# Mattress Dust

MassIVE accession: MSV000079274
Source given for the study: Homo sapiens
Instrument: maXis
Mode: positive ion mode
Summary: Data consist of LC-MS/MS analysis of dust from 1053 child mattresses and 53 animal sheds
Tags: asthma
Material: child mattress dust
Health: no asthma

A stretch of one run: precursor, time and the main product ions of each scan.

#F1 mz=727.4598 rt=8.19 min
strong (>30%): 727.4591

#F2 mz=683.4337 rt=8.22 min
strong (>30%): 683.4326

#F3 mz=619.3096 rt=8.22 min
strong (>30%): 619.3096
medium (5-30%): 499.3593
weak (<5%): 247.2053 291.2330 500.3598 539.3526 617.3885

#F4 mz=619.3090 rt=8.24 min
strong (>30%): 619.3092
medium (5-30%): 499.3590
weak (<5%): 133.0858 247.2053 500.3618 539.3487

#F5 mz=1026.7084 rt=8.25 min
strong (>30%): 430.3892
medium (5-30%): 311.2944 312.2982 431.3922 432.3936

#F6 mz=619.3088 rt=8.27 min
strong (>30%): 619.3093
medium (5-30%): 499.3620
weak (<5%): 133.0883 177.1122 617.4036

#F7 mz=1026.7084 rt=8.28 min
strong (>30%): 430.3882 431.3923
medium (5-30%): 311.2945 312.2977 432.3931
weak (<5%): 386.3643

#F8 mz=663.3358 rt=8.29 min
strong (>30%): 663.3362
weak (<5%): 239.0857 339.1530 371.1648 543.3878 544.3939 561.3982 562.4007 563.3987 583.3783 661.4491

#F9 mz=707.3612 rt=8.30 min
strong (>30%): 707.3613
weak (<5%): 283.2559 587.4138 605.4229 606.4257 607.4299

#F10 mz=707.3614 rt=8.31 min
strong (>30%): 707.3619
weak (<5%): 339.2111 587.4155 605.4219 606.4227 607.4323 608.4299

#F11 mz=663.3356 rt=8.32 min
strong (>30%): 663.3361
medium (5-30%): 543.3857
weak (<5%): 133.0854 177.1145 561.4016 563.4088 661.4463

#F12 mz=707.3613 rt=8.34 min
strong (>30%): 707.3611
weak (<5%): 133.0837 177.1129 587.4134 588.4194 605.4218 606.4273 607.4329

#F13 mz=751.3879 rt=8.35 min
strong (>30%): 751.3874
weak (<5%): 631.4421 649.4520 650.4482 651.4522 652.4637

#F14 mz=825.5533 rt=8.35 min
strong (>30%): 825.5549
weak (<5%): 177.1098

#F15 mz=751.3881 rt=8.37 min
strong (>30%): 751.3878
weak (<5%): 631.4355 650.4506 651.4622

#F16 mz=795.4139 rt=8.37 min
strong (>30%): 795.4136
medium (5-30%): 694.4838
weak (<5%): 311.2920 312.2997 430.3861 431.3898 675.4570 693.4750 695.4788

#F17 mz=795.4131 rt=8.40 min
strong (>30%): 795.4136
medium (5-30%): 694.4778
weak (<5%): 695.4817

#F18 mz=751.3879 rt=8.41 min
strong (>30%): 751.3875
medium (5-30%): 311.2930 400.3759 401.3850 427.3043 631.4434

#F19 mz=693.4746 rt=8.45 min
strong (>30%): 693.4739
medium (5-30%): 283.2615

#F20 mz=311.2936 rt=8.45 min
strong (>30%): 189.0406 207.0538 311.2950

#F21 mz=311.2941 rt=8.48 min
strong (>30%): 311.2946
medium (5-30%): 207.0568

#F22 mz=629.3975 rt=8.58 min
strong (>30%): 629.3967
medium (5-30%): 144.0753 177.1119
weak (<5%): 133.0845 166.0909 377.2107 626.3892

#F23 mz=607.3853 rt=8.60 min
strong (>30%): 607.3831
medium (5-30%): 133.0863 605.4208
weak (<5%): 144.0756 166.0896 333.1905 604.8807

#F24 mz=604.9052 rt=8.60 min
strong (>30%): 133.0861 144.0770 177.1120 244.1651 289.1621 333.1924

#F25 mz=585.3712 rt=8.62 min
strong (>30%): 585.3723
weak (<5%): 133.0850 144.0768 166.0904 177.1139 188.1032 215.1294 283.2614 309.2758 333.1864 377.2141 582.3588 582.8683

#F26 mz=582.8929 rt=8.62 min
strong (>30%): 133.0858 144.0758 177.1114 199.1303 283.2656 289.1605 309.2769 333.1882 377.2141

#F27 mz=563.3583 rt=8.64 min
strong (>30%): 563.3582
medium (5-30%): 561.3965
weak (<5%): 133.0848 144.0756 177.1128 188.1072 289.1616 333.1920 377.2113 560.3431 560.8459

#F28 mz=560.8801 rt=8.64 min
strong (>30%): 133.0871 144.0759 166.0897 177.1121 188.1002 221.1381 289.1622 333.1894
medium (5-30%): 173.1183 284.2646 311.2888 377.2089 399.2691

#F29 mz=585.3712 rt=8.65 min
strong (>30%): 585.3695
medium (5-30%): 215.1271 283.2613 309.2790 310.2800 311.2927

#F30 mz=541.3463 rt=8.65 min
strong (>30%): 541.3444
weak (<5%): 124.0809 133.0856 144.0762 177.1108 221.1395 283.2608 289.1621 333.1894 377.2155 433.1876 538.3348 538.8380 539.3387 539.8334
